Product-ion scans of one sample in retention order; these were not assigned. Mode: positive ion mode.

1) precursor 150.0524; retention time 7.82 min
| m/z | rel. int. |
|---|---|
| 77.038 | 100 |
| 78.042 | 15 |
| 79.057 | 6 |
| 81.035 | 6 |
| 90.042 | 4 |
| 91.055 | 54 |
| 92.060 | 6 |
| 93.071 | 9 |
| 95.047 | 12 |
| 102.046 | 4 |
| 103.055 | 43 |
| 104.057 | 5 |
| 105.045 | 9 |
| 106.037 | 4 |
| 121.062 | 6 |
| 131.048 | 12 |

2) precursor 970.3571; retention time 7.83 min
| m/z | rel. int. |
|---|---|
| 103.053 | 4 |
| 131.052 | 3 |
| 149.060 | 26 |
| 279.099 | 21 |
| 280.102 | 4 |
| 292.680 | 3 |
| 297.112 | 100 |
| 298.115 | 11 |
| 299.129 | 3 |
| 315.154 | 4 |
| 441.143 | 6 |
| 459.165 | 66 |
| 460.166 | 32 |
| 460.250 | 9 |
| 461.191 | 6 |
| 494.200 | 18 |
| 495.197 | 8 |

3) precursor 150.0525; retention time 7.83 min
| m/z | rel. int. |
|---|---|
| 53.041 | 8 |
| 77.039 | 100 |
| 78.045 | 8 |
| 79.054 | 6 |
| 91.056 | 41 |
| 92.057 | 4 |
| 93.070 | 12 |
| 95.048 | 7 |
| 103.054 | 71 |
| 104.057 | 4 |
| 105.045 | 8 |
| 131.049 | 6 |

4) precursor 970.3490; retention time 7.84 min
| m/z | rel. int. |
|---|---|
| 131.051 | 5 |
| 149.062 | 19 |
| 279.102 | 24 |
| 280.112 | 7 |
| 297.112 | 92 |
| 298.115 | 28 |
| 299.107 | 4 |
| 441.153 | 4 |
| 441.207 | 7 |
| 459.164 | 100 |
| 460.165 | 45 |
| 461.154 | 7 |
| 494.205 | 25 |
| 495.214 | 10 |
| 496.177 | 5 |

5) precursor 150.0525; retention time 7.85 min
| m/z | rel. int. |
|---|---|
| 65.039 | 3 |
| 77.038 | 100 |
| 78.043 | 6 |
| 79.056 | 7 |
| 81.033 | 6 |
| 91.054 | 62 |
| 92.058 | 8 |
| 93.068 | 14 |
| 94.069 | 3 |
| 95.049 | 12 |
| 103.055 | 77 |
| 104.058 | 8 |
| 105.045 | 8 |
| 121.074 | 8 |
| 131.049 | 13 |

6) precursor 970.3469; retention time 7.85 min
| m/z | rel. int. |
|---|---|
| 131.050 | 5 |
| 149.060 | 17 |
| 279.105 | 22 |
| 280.102 | 4 |
| 297.113 | 65 |
| 298.121 | 17 |
| 298.174 | 6 |
| 441.147 | 3 |
| 459.162 | 100 |
| 460.170 | 18 |
| 460.255 | 9 |
| 461.188 | 7 |
| 494.211 | 23 |
| 494.321 | 6 |
| 495.177 | 7 |
| 622.492 | 4 |

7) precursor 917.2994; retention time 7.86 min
| m/z | rel. int. |
|---|---|
| 93.069 | 4 |
| 103.054 | 4 |
| 121.066 | 13 |
| 131.050 | 51 |
| 149.061 | 97 |
| 150.061 | 4 |
| 191.057 | 7 |
| 219.044 | 4 |
| 265.108 | 4 |
| 279.101 | 74 |
| 280.104 | 11 |
| 281.113 | 4 |
| 293.095 | 6 |
| 297.110 | 100 |
| 298.115 | 14 |
| 441.166 | 5 |
| 459.167 | 21 |
| 487.162 | 4 |

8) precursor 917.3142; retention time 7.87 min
| m/z | rel. int. |
|---|---|
| 93.067 | 6 |
| 103.054 | 10 |
| 121.065 | 10 |
| 122.067 | 4 |
| 131.049 | 40 |
| 149.061 | 80 |
| 150.063 | 12 |
| 173.044 | 3 |
| 279.102 | 55 |
| 280.107 | 13 |
| 293.105 | 5 |
| 297.113 | 100 |
| 298.114 | 19 |
| 459.163 | 13 |
| 460.151 | 8 |
| 470.179 | 4 |
| 534.321 | 4 |
| 868.446 | 3 |

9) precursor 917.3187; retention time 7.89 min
| m/z | rel. int. |
|---|---|
| 103.056 | 8 |
| 121.066 | 9 |
| 122.066 | 6 |
| 131.050 | 42 |
| 132.061 | 5 |
| 149.060 | 100 |
| 150.061 | 14 |
| 150.086 | 6 |
| 173.049 | 5 |
| 279.104 | 69 |
| 280.106 | 18 |
| 293.104 | 6 |
| 297.114 | 85 |
| 298.120 | 25 |
| 441.147 | 5 |
| 441.210 | 5 |
| 459.161 | 25 |
| 650.157 | 5 |

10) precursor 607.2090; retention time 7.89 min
| m/z | rel. int. |
|---|---|
| 99.042 | 6 |
| 113.060 | 5 |
| 121.065 | 5 |
| 127.040 | 11 |
| 131.048 | 100 |
| 132.049 | 16 |
| 149.062 | 32 |
| 173.045 | 10 |
| 279.101 | 25 |
| 280.135 | 5 |
| 293.101 | 19 |
| 294.105 | 5 |

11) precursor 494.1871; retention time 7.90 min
| m/z | rel. int. |
|---|---|
| 77.034 | 5 |
| 93.068 | 11 |
| 103.054 | 41 |
| 121.067 | 58 |
| 122.067 | 10 |
| 127.036 | 6 |
| 131.050 | 78 |
| 132.055 | 5 |
| 149.060 | 100 |
| 150.065 | 7 |
| 267.099 | 5 |
| 279.102 | 46 |
| 280.110 | 5 |
| 297.109 | 13 |

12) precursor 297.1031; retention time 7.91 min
| m/z | rel. int. |
|---|---|
| 77.038 | 25 |
| 78.040 | 3 |
| 79.055 | 12 |
| 91.055 | 38 |
| 93.070 | 100 |
| 94.071 | 7 |
| 103.055 | 74 |
| 104.056 | 9 |
| 121.065 | 92 |
| 122.068 | 10 |
| 131.050 | 92 |
| 132.052 | 10 |
| 139.999 | 3 |
| 149.062 | 10 |
| 207.081 | 3 |

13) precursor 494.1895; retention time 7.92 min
| m/z | rel. int. |
|---|---|
| 79.054 | 4 |
| 85.029 | 4 |
| 91.054 | 4 |
| 93.072 | 9 |
| 103.055 | 40 |
| 104.056 | 4 |
| 121.064 | 64 |
| 122.068 | 4 |
| 131.049 | 75 |
| 132.052 | 10 |
| 149.060 | 100 |
| 150.062 | 15 |
| 150.133 | 5 |
| 279.104 | 25 |
| 280.102 | 5 |
| 297.105 | 9 |
| 297.153 | 6 |

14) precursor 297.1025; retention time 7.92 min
| m/z | rel. int. |
|---|---|
| 68.941 | 6 |
| 77.037 | 25 |
| 79.056 | 12 |
| 91.054 | 28 |
| 93.071 | 72 |
| 94.074 | 5 |
| 103.054 | 100 |
| 104.055 | 8 |
| 105.044 | 6 |
| 121.065 | 87 |
| 122.068 | 11 |
| 131.049 | 80 |
| 132.056 | 6 |
| 149.065 | 9 |
| 159.033 | 3 |

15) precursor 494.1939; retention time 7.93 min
| m/z | rel. int. |
|---|---|
| 77.036 | 6 |
| 93.073 | 12 |
| 103.055 | 33 |
| 104.061 | 5 |
| 121.067 | 52 |
| 122.068 | 4 |
| 131.049 | 83 |
| 132.053 | 7 |
| 149.061 | 100 |
| 150.066 | 5 |
| 191.055 | 3 |
| 279.101 | 25 |
| 280.104 | 4 |
| 280.142 | 5 |
| 297.109 | 7 |
| 298.111 | 6 |

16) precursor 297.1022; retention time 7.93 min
| m/z | rel. int. |
|---|---|
| 55.026 | 4 |
| 77.038 | 15 |
| 79.054 | 15 |
| 91.056 | 33 |
| 93.071 | 73 |
| 94.072 | 5 |
| 103.054 | 90 |
| 104.058 | 6 |
| 121.064 | 100 |
| 122.066 | 7 |
| 131.049 | 73 |
| 131.106 | 4 |
| 132.052 | 12 |
| 149.063 | 12 |

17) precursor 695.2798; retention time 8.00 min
| m/z | rel. int. |
|---|---|
| 97.027 | 6 |
| 167.033 | 53 |
| 168.037 | 13 |
| 168.066 | 5 |
| 177.054 | 51 |
| 178.062 | 5 |
| 201.107 | 6 |
| 207.137 | 23 |
| 245.078 | 5 |
| 273.072 | 8 |
| 291.085 | 100 |
| 291.220 | 5 |
| 292.097 | 12 |
| 309.097 | 30 |
| 310.091 | 5 |
| 567.122 | 5 |

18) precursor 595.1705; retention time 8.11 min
| m/z | rel. int. |
|---|---|
| 105.030 | 2 |
| 127.036 | 1 |
| 131.050 | 11 |
| 149.059 | 4 |
| 163.039 | 100 |
| 164.040 | 10 |
| 181.052 | 6 |
| 182.050 | 2 |
| 253.084 | 5 |
| 307.082 | 7 |
| 325.091 | 14 |
| 326.092 | 2 |
| 578.208 | 1 |

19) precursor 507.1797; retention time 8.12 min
| m/z | rel. int. |
|---|---|
| 97.029 | 6 |
| 127.040 | 6 |
| 131.049 | 100 |
| 132.053 | 15 |
| 145.047 | 5 |
| 147.047 | 3 |
| 149.060 | 24 |
| 150.062 | 3 |
| 151.075 | 5 |
| 177.048 | 4 |
| 179.069 | 6 |
| 197.079 | 4 |
| 275.089 | 8 |
| 293.102 | 12 |
| 341.176 | 4 |
| 345.097 | 6 |

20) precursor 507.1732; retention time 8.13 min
| m/z | rel. int. |
|---|---|
| 97.029 | 4 |
| 127.040 | 8 |
| 131.049 | 100 |
| 132.051 | 11 |
| 149.059 | 31 |
| 151.071 | 5 |
| 179.071 | 8 |
| 195.156 | 3 |
| 197.083 | 6 |
| 275.094 | 19 |
| 293.100 | 26 |
| 294.100 | 4 |

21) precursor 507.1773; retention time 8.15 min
| m/z | rel. int. |
|---|---|
| 127.037 | 6 |
| 131.049 | 100 |
| 132.051 | 10 |
| 147.041 | 10 |
| 149.057 | 18 |
| 177.048 | 5 |
| 179.070 | 11 |
| 191.091 | 5 |
| 197.082 | 5 |
| 275.097 | 7 |
| 293.101 | 20 |
| 294.124 | 5 |
| 342.115 | 5 |

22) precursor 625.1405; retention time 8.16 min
| m/z | rel. int. |
|---|---|
| 137.099 | 4 |
| 177.057 | 45 |
| 266.099 | 4 |
| 287.055 | 100 |
| 288.057 | 22 |
| 301.064 | 5 |
| 339.106 | 11 |

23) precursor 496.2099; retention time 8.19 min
| m/z | rel. int. |
|---|---|
| 81.068 | 4 |
| 95.085 | 9 |
| 103.054 | 10 |
| 105.070 | 9 |
| 121.066 | 7 |
| 123.080 | 20 |
| 127.045 | 6 |
| 131.046 | 15 |
| 132.055 | 4 |
| 133.065 | 30 |
| 147.047 | 7 |
| 148.046 | 4 |
| 149.056 | 22 |
| 151.074 | 100 |
| 152.076 | 11 |
| 163.046 | 4 |
| 169.091 | 7 |
| 314.021 | 3 |

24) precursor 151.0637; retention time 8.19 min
| m/z | rel. int. |
|---|---|
| 77.038 | 29 |
| 78.041 | 10 |
| 79.053 | 7 |
| 103.056 | 100 |
| 104.059 | 36 |
| 107.049 | 4 |
| 108.058 | 10 |
| 123.083 | 7 |
| 131.051 | 15 |
| 132.053 | 6 |

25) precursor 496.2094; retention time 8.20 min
| m/z | rel. int. |
|---|---|
| 95.086 | 6 |
| 103.055 | 2 |
| 105.069 | 15 |
| 121.063 | 7 |
| 123.083 | 22 |
| 124.086 | 2 |
| 131.050 | 9 |
| 133.065 | 30 |
| 134.069 | 3 |
| 147.046 | 4 |
| 148.047 | 2 |
| 149.062 | 14 |
| 151.075 | 100 |
| 152.080 | 16 |
| 163.040 | 3 |
| 169.085 | 10 |
| 295.139 | 3 |
| 313.132 | 3 |

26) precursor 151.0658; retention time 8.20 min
| m/z | rel. int. |
|---|---|
| 67.053 | 5 |
| 77.038 | 33 |
| 78.043 | 5 |
| 79.053 | 12 |
| 80.065 | 5 |
| 81.029 | 3 |
| 93.074 | 3 |
| 95.048 | 5 |
| 102.042 | 4 |
| 103.054 | 100 |
| 104.057 | 24 |
| 105.044 | 5 |
| 105.068 | 11 |
| 107.048 | 18 |
| 108.056 | 19 |
| 121.069 | 5 |
| 123.079 | 12 |
| 131.049 | 13 |

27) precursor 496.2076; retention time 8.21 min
| m/z | rel. int. |
|---|---|
| 93.069 | 3 |
| 95.084 | 3 |
| 105.070 | 20 |
| 106.073 | 2 |
| 121.069 | 2 |
| 123.081 | 15 |
| 131.050 | 4 |
| 133.065 | 27 |
| 134.072 | 3 |
| 147.044 | 7 |
| 148.048 | 2 |
| 149.059 | 10 |
| 150.061 | 2 |
| 151.075 | 100 |
| 152.080 | 8 |
| 169.086 | 4 |
| 170.096 | 2 |
| 279.096 | 2 |

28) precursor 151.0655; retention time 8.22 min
| m/z | rel. int. |
|---|---|
| 77.040 | 43 |
| 78.041 | 10 |
| 79.054 | 8 |
| 80.027 | 5 |
| 81.033 | 5 |
| 95.046 | 5 |
| 103.054 | 100 |
| 104.057 | 34 |
| 105.048 | 8 |
| 105.069 | 6 |
| 106.053 | 6 |
| 107.050 | 16 |
| 108.057 | 10 |
| 109.059 | 6 |
| 121.064 | 6 |
| 123.080 | 33 |
| 131.051 | 14 |
| 132.057 | 8 |

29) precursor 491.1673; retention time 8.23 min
| m/z | rel. int. |
|---|---|
| 69.033 | 5 |
| 85.030 | 5 |
| 93.070 | 9 |
| 97.029 | 3 |
| 109.027 | 6 |
| 121.063 | 20 |
| 127.039 | 12 |
| 131.047 | 3 |
| 145.058 | 7 |
| 147.044 | 48 |
| 148.053 | 5 |
| 149.061 | 100 |
| 150.062 | 13 |
| 167.071 | 72 |
| 168.074 | 9 |
| 185.121 | 3 |
| 291.082 | 4 |
| 309.098 | 6 |

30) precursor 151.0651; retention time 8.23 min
| m/z | rel. int. |
|---|---|
| 67.052 | 13 |
| 77.038 | 57 |
| 78.044 | 13 |
| 79.053 | 18 |
| 81.068 | 5 |
| 91.055 | 14 |
| 95.049 | 6 |
| 95.098 | 5 |
| 103.055 | 100 |
| 104.058 | 35 |
| 105.061 | 5 |
| 107.051 | 32 |
| 108.054 | 20 |
| 121.064 | 6 |
| 123.079 | 39 |
| 131.049 | 12 |
| 132.052 | 5 |
| 133.105 | 4 |

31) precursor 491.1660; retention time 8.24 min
| m/z | rel. int. |
|---|---|
| 85.028 | 8 |
| 93.069 | 14 |
| 97.029 | 5 |
| 121.065 | 15 |
| 127.038 | 9 |
| 131.049 | 6 |
| 139.084 | 2 |
| 145.050 | 6 |
| 147.044 | 32 |
| 149.060 | 100 |
| 150.065 | 7 |
| 165.052 | 4 |
| 167.070 | 63 |
| 168.073 | 5 |
| 185.113 | 3 |
| 291.083 | 3 |
| 309.103 | 3 |
| 311.103 | 2 |

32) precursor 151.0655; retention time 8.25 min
| m/z | rel. int. |
|---|---|
| 67.055 | 8 |
| 77.038 | 42 |
| 78.042 | 17 |
| 79.056 | 16 |
| 81.027 | 6 |
| 91.055 | 11 |
| 93.065 | 5 |
| 95.051 | 6 |
| 103.054 | 100 |
| 104.058 | 23 |
| 105.051 | 7 |
| 107.047 | 41 |
| 107.074 | 10 |
| 108.056 | 31 |
| 109.064 | 5 |
| 121.064 | 11 |
| 123.079 | 30 |
| 131.047 | 13 |

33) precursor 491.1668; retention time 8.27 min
| m/z | rel. int. |
|---|---|
| 81.036 | 4 |
| 85.029 | 9 |
| 91.054 | 3 |
| 93.070 | 10 |
| 97.029 | 4 |
| 121.064 | 23 |
| 122.065 | 4 |
| 127.039 | 9 |
| 131.046 | 6 |
| 139.077 | 3 |
| 145.050 | 9 |
| 147.044 | 15 |
| 149.060 | 100 |
| 150.063 | 10 |
| 167.070 | 86 |
| 168.074 | 7 |
| 169.084 | 4 |
| 311.100 | 3 |

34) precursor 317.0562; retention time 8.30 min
| m/z | rel. int. |
|---|---|
| 81.072 | 10 |
| 95.097 | 10 |
| 124.126 | 9 |
| 149.065 | 9 |
| 201.115 | 9 |
| 243.244 | 9 |
| 272.191 | 8 |
| 274.048 | 20 |
| 302.044 | 100 |
| 303.043 | 16 |
| 303.110 | 9 |

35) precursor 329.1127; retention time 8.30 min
| m/z | rel. int. |
|---|---|
| 69.035 | 6 |
| 77.041 | 9 |
| 79.055 | 5 |
| 81.034 | 5 |
| 85.029 | 9 |
| 91.052 | 8 |
| 93.070 | 37 |
| 94.075 | 6 |
| 95.088 | 7 |
| 121.064 | 77 |
| 122.065 | 11 |
| 125.057 | 5 |
| 127.040 | 7 |
| 131.051 | 9 |
| 149.059 | 64 |
| 150.062 | 9 |
| 167.070 | 100 |
| 168.076 | 9 |

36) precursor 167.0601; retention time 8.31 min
| m/z | rel. int. |
|---|---|
| 65.039 | 3 |
| 67.054 | 3 |
| 77.038 | 98 |
| 78.043 | 10 |
| 79.054 | 9 |
| 81.032 | 21 |
| 91.054 | 100 |
| 92.059 | 7 |
| 93.070 | 60 |
| 94.074 | 5 |
| 95.008 | 5 |
| 95.050 | 7 |
| 97.066 | 3 |
| 103.054 | 8 |
| 105.046 | 9 |
| 119.049 | 3 |
| 121.065 | 19 |
| 149.060 | 6 |

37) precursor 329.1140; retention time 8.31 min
| m/z | rel. int. |
|---|---|
| 69.034 | 7 |
| 77.038 | 6 |
| 79.052 | 4 |
| 81.033 | 4 |
| 85.028 | 12 |
| 91.052 | 9 |
| 93.070 | 47 |
| 94.074 | 4 |
| 95.086 | 3 |
| 97.063 | 3 |
| 121.065 | 90 |
| 122.067 | 12 |
| 127.038 | 3 |
| 139.078 | 3 |
| 149.059 | 55 |
| 150.062 | 8 |
| 167.070 | 100 |
| 168.074 | 14 |

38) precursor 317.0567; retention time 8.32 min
| m/z | rel. int. |
|---|---|
| 109.069 | 15 |
| 131.048 | 16 |
| 149.067 | 23 |
| 185.130 | 15 |
| 274.052 | 27 |
| 276.108 | 14 |
| 299.360 | 14 |
| 302.039 | 100 |
| 303.034 | 16 |
| 315.109 | 22 |

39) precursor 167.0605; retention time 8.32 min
| m/z | rel. int. |
|---|---|
| 65.038 | 4 |
| 77.038 | 100 |
| 78.043 | 8 |
| 79.054 | 8 |
| 81.033 | 13 |
| 91.054 | 84 |
| 92.059 | 5 |
| 93.070 | 53 |
| 94.076 | 3 |
| 95.011 | 4 |
| 95.049 | 10 |
| 95.084 | 3 |
| 97.065 | 3 |
| 103.055 | 10 |
| 105.044 | 12 |
| 121.065 | 16 |
| 131.049 | 4 |
| 149.060 | 5 |

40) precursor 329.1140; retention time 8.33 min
| m/z | rel. int. |
|---|---|
| 69.032 | 6 |
| 77.039 | 5 |
| 79.054 | 4 |
| 81.033 | 2 |
| 85.027 | 11 |
| 91.053 | 8 |
| 93.070 | 44 |
| 94.072 | 3 |
| 95.085 | 6 |
| 107.050 | 2 |
| 111.081 | 2 |
| 121.065 | 83 |
| 122.069 | 6 |
| 127.039 | 2 |
| 149.060 | 58 |
| 150.065 | 7 |
| 167.070 | 100 |
| 168.074 | 7 |

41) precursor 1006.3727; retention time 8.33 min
| m/z | rel. int. |
|---|---|
| 149.062 | 4 |
| 167.070 | 62 |
| 168.073 | 5 |
| 297.109 | 5 |
| 298.118 | 2 |
| 329.122 | 100 |
| 329.270 | 1 |
| 330.123 | 20 |
| 331.128 | 2 |
| 333.136 | 1 |
| 491.177 | 1 |
| 495.182 | 6 |
| 496.194 | 2 |
| 512.206 | 9 |
| 513.213 | 3 |

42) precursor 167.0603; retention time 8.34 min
| m/z | rel. int. |
|---|---|
| 65.038 | 4 |
| 67.054 | 4 |
| 77.038 | 100 |
| 78.044 | 8 |
| 79.054 | 8 |
| 81.033 | 14 |
| 91.054 | 89 |
| 92.058 | 5 |
| 93.070 | 56 |
| 94.072 | 3 |
| 95.012 | 2 |
| 95.049 | 9 |
| 103.055 | 8 |
| 105.044 | 11 |
| 107.048 | 3 |
| 121.064 | 13 |
| 131.049 | 4 |
| 149.061 | 4 |

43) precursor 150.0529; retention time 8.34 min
| m/z | rel. int. |
|---|---|
| 65.040 | 6 |
| 77.038 | 100 |
| 78.044 | 16 |
| 79.054 | 6 |
| 81.032 | 9 |
| 91.054 | 80 |
| 92.058 | 7 |
| 93.070 | 18 |
| 94.071 | 2 |
| 95.051 | 7 |
| 103.053 | 11 |
| 105.044 | 10 |
| 121.065 | 19 |
| 122.064 | 3 |
| 131.049 | 26 |
| 132.053 | 4 |
| 134.037 | 13 |
| 147.045 | 3 |

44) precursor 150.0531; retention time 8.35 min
| m/z | rel. int. |
|---|---|
| 65.038 | 7 |
| 77.038 | 100 |
| 78.045 | 14 |
| 79.052 | 5 |
| 81.033 | 10 |
| 91.055 | 70 |
| 92.058 | 10 |
| 93.070 | 19 |
| 95.012 | 2 |
| 95.049 | 8 |
| 103.055 | 11 |
| 105.044 | 10 |
| 107.050 | 2 |
| 121.065 | 18 |
| 122.068 | 2 |
| 131.049 | 23 |
| 132.054 | 3 |
| 134.036 | 13 |

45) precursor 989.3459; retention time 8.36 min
| m/z | rel. int. |
|---|---|
| 149.060 | 20 |
| 150.061 | 2 |
| 167.070 | 100 |
| 168.074 | 11 |
| 169.076 | 1 |
| 297.112 | 9 |
| 298.116 | 2 |
| 311.116 | 3 |
| 329.123 | 74 |
| 330.127 | 13 |
| 331.130 | 2 |
| 477.182 | 1 |
| 491.174 | 4 |
| 492.196 | 1 |
| 495.185 | 2 |
| 643.234 | 1 |

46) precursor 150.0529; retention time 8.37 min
| m/z | rel. int. |
|---|---|
| 65.038 | 7 |
| 77.038 | 100 |
| 78.044 | 15 |
| 79.054 | 6 |
| 81.033 | 10 |
| 91.054 | 74 |
| 92.057 | 7 |
| 93.070 | 20 |
| 95.014 | 2 |
| 95.049 | 8 |
| 103.054 | 10 |
| 105.044 | 11 |
| 119.047 | 2 |
| 121.064 | 19 |
| 122.068 | 3 |
| 131.050 | 22 |
| 132.054 | 3 |
| 134.036 | 16 |

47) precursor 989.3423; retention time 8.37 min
| m/z | rel. int. |
|---|---|
| 149.060 | 20 |
| 150.064 | 3 |
| 167.070 | 100 |
| 168.073 | 7 |
| 297.110 | 10 |
| 298.119 | 2 |
| 311.114 | 3 |
| 329.123 | 72 |
| 330.128 | 13 |
| 331.122 | 2 |
| 477.178 | 1 |
| 491.176 | 3 |
| 495.183 | 1 |
| 643.239 | 1 |

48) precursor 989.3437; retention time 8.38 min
| m/z | rel. int. |
|---|---|
| 149.060 | 21 |
| 150.062 | 2 |
| 167.070 | 100 |
| 168.074 | 9 |
| 297.113 | 9 |
| 298.118 | 2 |
| 311.113 | 3 |
| 329.123 | 75 |
| 330.126 | 12 |
| 331.126 | 1 |
| 477.175 | 1 |
| 491.177 | 4 |
| 492.177 | 1 |
| 495.182 | 2 |

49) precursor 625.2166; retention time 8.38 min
| m/z | rel. int. |
|---|---|
| 121.064 | 7 |
| 127.038 | 3 |
| 131.049 | 6 |
| 133.060 | 3 |
| 149.059 | 100 |
| 150.063 | 12 |
| 167.070 | 61 |
| 168.073 | 5 |
| 195.061 | 4 |
| 269.117 | 3 |
| 293.100 | 16 |
| 294.107 | 3 |
| 297.116 | 5 |
| 311.113 | 15 |
| 329.131 | 3 |
| 441.173 | 3 |
| 459.162 | 3 |
| 477.184 | 3 |

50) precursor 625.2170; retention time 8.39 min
| m/z | rel. int. |
|---|---|
| 93.069 | 7 |
| 117.101 | 3 |
| 121.064 | 14 |
| 131.048 | 16 |
| 139.073 | 4 |
| 149.059 | 100 |
| 150.064 | 12 |
| 161.065 | 4 |
| 167.070 | 57 |
| 168.074 | 5 |
| 195.066 | 4 |
| 293.101 | 17 |
| 297.114 | 4 |
| 311.110 | 7 |
| 329.133 | 4 |
| 459.166 | 4 |
| 477.175 | 5 |
| 625.217 | 3 |

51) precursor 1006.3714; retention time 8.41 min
| m/z | rel. int. |
|---|---|
| 149.060 | 5 |
| 167.070 | 56 |
| 168.073 | 5 |
| 297.112 | 4 |
| 329.123 | 100 |
| 330.127 | 15 |
| 331.132 | 2 |
| 495.181 | 5 |
| 496.196 | 1 |
| 512.208 | 9 |
| 513.212 | 3 |

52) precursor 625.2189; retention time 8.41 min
| m/z | rel. int. |
|---|---|
| 53.043 | 2 |
| 121.066 | 11 |
| 131.049 | 7 |
| 147.039 | 3 |
| 149.059 | 100 |
| 150.064 | 8 |
| 167.071 | 45 |
| 168.074 | 5 |
| 195.067 | 3 |
| 293.103 | 18 |
| 294.112 | 2 |
| 295.152 | 3 |
| 311.111 | 8 |
| 315.123 | 4 |
| 459.168 | 4 |
| 477.165 | 3 |
| 478.149 | 2 |
| 625.213 | 3 |

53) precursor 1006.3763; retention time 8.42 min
| m/z | rel. int. |
|---|---|
| 149.058 | 4 |
| 167.070 | 56 |
| 168.076 | 5 |
| 297.114 | 6 |
| 329.123 | 100 |
| 330.126 | 16 |
| 331.127 | 3 |
| 495.186 | 4 |
| 496.200 | 1 |
| 512.207 | 10 |
| 513.213 | 4 |

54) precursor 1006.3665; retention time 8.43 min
| m/z | rel. int. |
|---|---|
| 149.059 | 3 |
| 167.070 | 56 |
| 168.076 | 5 |
| 297.113 | 7 |
| 298.112 | 1 |
| 329.123 | 100 |
| 330.130 | 15 |
| 331.136 | 3 |
| 495.189 | 5 |
| 495.298 | 1 |
| 496.188 | 2 |
| 512.210 | 10 |
| 513.222 | 3 |
| 514.218 | 1 |
| 643.230 | 1 |

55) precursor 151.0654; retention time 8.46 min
| m/z | rel. int. |
|---|---|
| 67.054 | 7 |
| 77.038 | 100 |
| 78.042 | 26 |
| 79.053 | 8 |
| 81.033 | 9 |
| 91.056 | 49 |
| 92.056 | 16 |
| 93.068 | 13 |
| 94.040 | 8 |
| 94.073 | 15 |
| 95.048 | 10 |
| 103.053 | 17 |
| 107.048 | 8 |
| 121.065 | 16 |
| 131.050 | 20 |
| 132.064 | 6 |
| 134.034 | 11 |
| 149.061 | 12 |

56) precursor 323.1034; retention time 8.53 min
| m/z | rel. int. |
|---|---|
| 83.049 | 3 |
| 111.069 | 3 |
| 117.036 | 3 |
| 137.059 | 3 |
| 145.028 | 24 |
| 146.030 | 5 |
| 147.045 | 3 |
| 162.064 | 3 |
| 163.049 | 5 |
| 177.055 | 100 |
| 178.058 | 17 |
| 179.065 | 4 |

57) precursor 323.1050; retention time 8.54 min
| m/z | rel. int. |
|---|---|
| 83.051 | 2 |
| 89.036 | 2 |
| 111.041 | 2 |
| 111.065 | 2 |
| 117.031 | 3 |
| 129.051 | 2 |
| 137.058 | 3 |
| 145.029 | 30 |
| 146.030 | 4 |
| 149.058 | 3 |
| 163.036 | 5 |
| 177.054 | 100 |
| 178.059 | 10 |
| 179.060 | 2 |

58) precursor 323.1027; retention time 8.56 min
| m/z | rel. int. |
|---|---|
| 83.048 | 2 |
| 85.028 | 1 |
| 89.042 | 2 |
| 100.048 | 1 |
| 111.047 | 1 |
| 117.033 | 3 |
| 118.042 | 1 |
| 137.058 | 2 |
| 145.029 | 26 |
| 145.078 | 2 |
| 146.034 | 1 |
| 149.062 | 1 |
| 163.040 | 3 |
| 177.055 | 100 |
| 178.061 | 12 |
| 203.065 | 1 |
| 231.066 | 1 |
| 305.097 | 1 |

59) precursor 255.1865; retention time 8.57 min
| m/z | rel. int. |
|---|---|
| 85.064 | 53 |
| 93.071 | 14 |
| 95.087 | 15 |
| 105.071 | 13 |
| 107.085 | 14 |
| 119.088 | 17 |
| 121.102 | 18 |
| 125.097 | 13 |
| 135.117 | 28 |
| 145.098 | 11 |
| 149.133 | 12 |
| 159.117 | 100 |
| 160.125 | 15 |
| 161.131 | 38 |
| 175.149 | 19 |
| 177.162 | 16 |
| 201.163 | 42 |
| 219.174 | 19 |

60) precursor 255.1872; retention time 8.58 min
| m/z | rel. int. |
|---|---|
| 85.065 | 66 |
| 93.070 | 13 |
| 95.085 | 14 |
| 105.069 | 21 |
| 107.086 | 14 |
| 119.084 | 14 |
| 121.099 | 12 |
| 125.095 | 13 |
| 135.116 | 22 |
| 145.101 | 12 |
| 149.131 | 12 |
| 159.117 | 100 |
| 160.122 | 12 |
| 161.132 | 29 |
| 175.148 | 16 |
| 177.163 | 18 |
| 201.165 | 32 |
| 219.176 | 17 |

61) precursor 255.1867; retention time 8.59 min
| m/z | rel. int. |
|---|---|
| 71.050 | 8 |
| 85.065 | 60 |
| 95.085 | 19 |
| 105.069 | 28 |
| 107.086 | 10 |
| 119.085 | 19 |
| 121.101 | 8 |
| 125.096 | 13 |
| 133.104 | 10 |
| 135.118 | 16 |
| 145.100 | 9 |
| 159.117 | 100 |
| 160.123 | 8 |
| 161.132 | 24 |
| 175.145 | 14 |
| 177.163 | 11 |
| 201.164 | 26 |
| 219.176 | 10 |

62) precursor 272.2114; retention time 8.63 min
| m/z | rel. int. |
|---|---|
| 83.086 | 12 |
| 85.064 | 51 |
| 93.070 | 12 |
| 95.083 | 14 |
| 105.069 | 17 |
| 107.086 | 14 |
| 119.086 | 18 |
| 121.104 | 13 |
| 125.095 | 15 |
| 131.047 | 42 |
| 135.116 | 20 |
| 159.116 | 100 |
| 160.119 | 11 |
| 161.133 | 42 |
| 175.149 | 13 |
| 177.160 | 21 |
| 201.161 | 44 |
| 219.176 | 32 |

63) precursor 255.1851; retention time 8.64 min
| m/z | rel. int. |
|---|---|
| 69.069 | 10 |
| 71.050 | 13 |
| 85.065 | 64 |
| 93.068 | 14 |
| 95.085 | 20 |
| 105.070 | 24 |
| 107.086 | 18 |
| 119.085 | 31 |
| 121.099 | 20 |
| 125.098 | 10 |
| 133.100 | 11 |
| 135.117 | 22 |
| 145.103 | 13 |
| 159.118 | 100 |
| 160.122 | 18 |
| 161.133 | 57 |
| 177.165 | 14 |
| 201.163 | 23 |

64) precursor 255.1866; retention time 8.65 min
| m/z | rel. int. |
|---|---|
| 69.069 | 12 |
| 71.049 | 16 |
| 81.068 | 12 |
| 85.065 | 59 |
| 93.070 | 15 |
| 95.086 | 27 |
| 105.070 | 27 |
| 107.084 | 18 |
| 109.102 | 10 |
| 111.082 | 11 |
| 119.086 | 31 |
| 121.103 | 9 |
| 135.118 | 22 |
| 159.116 | 100 |
| 160.118 | 10 |
| 161.133 | 54 |
| 177.164 | 12 |
| 201.164 | 19 |

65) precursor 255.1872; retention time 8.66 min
| m/z | rel. int. |
|---|---|
| 81.070 | 12 |
| 83.084 | 11 |
| 85.064 | 69 |
| 93.071 | 19 |
| 95.087 | 25 |
| 105.070 | 23 |
| 107.085 | 15 |
| 119.087 | 31 |
| 121.101 | 18 |
| 133.097 | 10 |
| 135.120 | 17 |
| 149.131 | 10 |
| 159.117 | 100 |
| 160.127 | 10 |
| 161.132 | 53 |
| 175.148 | 12 |
| 177.161 | 12 |
| 201.162 | 21 |

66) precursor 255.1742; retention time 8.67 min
| m/z | rel. int. |
|---|---|
| 81.072 | 8 |
| 85.065 | 49 |
| 93.070 | 16 |
| 95.085 | 24 |
| 105.070 | 20 |
| 107.086 | 18 |
| 119.084 | 21 |
| 121.104 | 11 |
| 125.096 | 12 |
| 133.101 | 15 |
| 135.117 | 20 |
| 145.105 | 9 |
| 149.134 | 11 |
| 159.116 | 100 |
| 161.133 | 44 |
| 175.150 | 9 |
| 177.164 | 10 |
| 201.166 | 20 |

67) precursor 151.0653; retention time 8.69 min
| m/z | rel. int. |
|---|---|
| 67.053 | 17 |
| 77.038 | 30 |
| 79.054 | 34 |
| 80.024 | 6 |
| 80.061 | 6 |
| 81.032 | 7 |
| 81.067 | 6 |
| 91.059 | 12 |
| 93.073 | 10 |
| 95.085 | 10 |
| 103.053 | 9 |
| 105.071 | 13 |
| 107.048 | 57 |
| 108.056 | 100 |
| 121.064 | 20 |
| 122.069 | 20 |
| 123.080 | 81 |
| 124.089 | 8 |

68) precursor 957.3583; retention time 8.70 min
| m/z | rel. int. |
|---|---|
| 105.067 | 3 |
| 123.081 | 5 |
| 133.065 | 75 |
| 134.069 | 9 |
| 149.059 | 2 |
| 151.075 | 100 |
| 152.079 | 7 |
| 169.085 | 12 |
| 295.122 | 2 |
| 299.129 | 2 |
| 311.111 | 5 |
| 313.131 | 17 |
| 314.131 | 4 |
| 317.138 | 5 |
| 318.143 | 2 |
| 331.137 | 11 |
| 479.189 | 7 |
| 480.193 | 3 |

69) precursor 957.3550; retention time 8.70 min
| m/z | rel. int. |
|---|---|
| 123.081 | 2 |
| 133.065 | 79 |
| 134.069 | 7 |
| 149.061 | 3 |
| 151.075 | 100 |
| 152.079 | 7 |
| 169.087 | 12 |
| 283.133 | 2 |
| 295.118 | 3 |
| 299.126 | 2 |
| 311.116 | 3 |
| 313.129 | 21 |
| 314.130 | 3 |
| 317.138 | 9 |
| 329.123 | 2 |
| 331.138 | 10 |
| 332.142 | 2 |
| 479.193 | 4 |

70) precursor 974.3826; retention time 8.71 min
| m/z | rel. int. |
|---|---|
| 133.065 | 88 |
| 134.067 | 10 |
| 149.059 | 6 |
| 151.077 | 100 |
| 152.082 | 10 |
| 167.069 | 15 |
| 169.086 | 14 |
| 311.113 | 6 |
| 313.128 | 29 |
| 314.134 | 5 |
| 317.140 | 18 |
| 318.144 | 5 |
| 329.127 | 11 |
| 331.140 | 26 |
| 479.191 | 50 |
| 480.202 | 11 |
| 496.220 | 27 |
| 497.220 | 9 |

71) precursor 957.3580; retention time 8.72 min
| m/z | rel. int. |
|---|---|
| 105.070 | 2 |
| 123.080 | 3 |
| 133.065 | 83 |
| 134.069 | 7 |
| 149.059 | 2 |
| 151.076 | 100 |
| 152.080 | 8 |
| 169.087 | 13 |
| 295.117 | 2 |
| 311.113 | 4 |
| 313.129 | 23 |
| 314.132 | 2 |
| 317.138 | 8 |
| 329.123 | 1 |
| 331.140 | 10 |
| 332.141 | 2 |
| 479.190 | 6 |
| 611.246 | 2 |

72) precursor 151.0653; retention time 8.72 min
| m/z | rel. int. |
|---|---|
| 67.055 | 19 |
| 77.039 | 21 |
| 79.054 | 27 |
| 80.026 | 5 |
| 80.059 | 7 |
| 81.032 | 13 |
| 81.071 | 6 |
| 91.054 | 11 |
| 93.072 | 8 |
| 103.053 | 12 |
| 105.071 | 10 |
| 107.049 | 86 |
| 108.057 | 85 |
| 121.065 | 17 |
| 122.077 | 11 |
| 123.080 | 100 |
| 124.086 | 8 |
| 133.065 | 5 |

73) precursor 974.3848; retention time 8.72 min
| m/z | rel. int. |
|---|---|
| 133.065 | 94 |
| 134.066 | 11 |
| 151.076 | 100 |
| 152.080 | 8 |
| 167.069 | 7 |
| 169.086 | 14 |
| 299.130 | 4 |
| 311.116 | 6 |
| 313.125 | 28 |
| 314.133 | 5 |
| 317.139 | 26 |
| 329.125 | 7 |
| 331.140 | 22 |
| 461.191 | 3 |
| 479.193 | 50 |
| 480.195 | 12 |
| 496.219 | 24 |
| 497.220 | 8 |

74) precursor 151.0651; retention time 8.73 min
| m/z | rel. int. |
|---|---|
| 65.038 | 6 |
| 67.054 | 18 |
| 77.039 | 20 |
| 79.053 | 26 |
| 80.025 | 6 |
| 91.054 | 10 |
| 93.070 | 6 |
| 95.047 | 6 |
| 95.086 | 7 |
| 103.054 | 8 |
| 105.070 | 13 |
| 107.049 | 81 |
| 108.057 | 81 |
| 109.058 | 6 |
| 121.065 | 20 |
| 122.071 | 16 |
| 123.080 | 100 |
| 124.082 | 8 |

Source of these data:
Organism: Eremophila dichroantha
Mass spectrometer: micrOTOF-Q II
Study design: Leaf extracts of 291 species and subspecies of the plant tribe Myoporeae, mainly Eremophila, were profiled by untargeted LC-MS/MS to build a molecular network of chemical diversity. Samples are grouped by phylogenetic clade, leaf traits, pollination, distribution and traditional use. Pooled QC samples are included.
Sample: phylogenetic clade: h; setting: southwestern temperate; material: leaf extract
Data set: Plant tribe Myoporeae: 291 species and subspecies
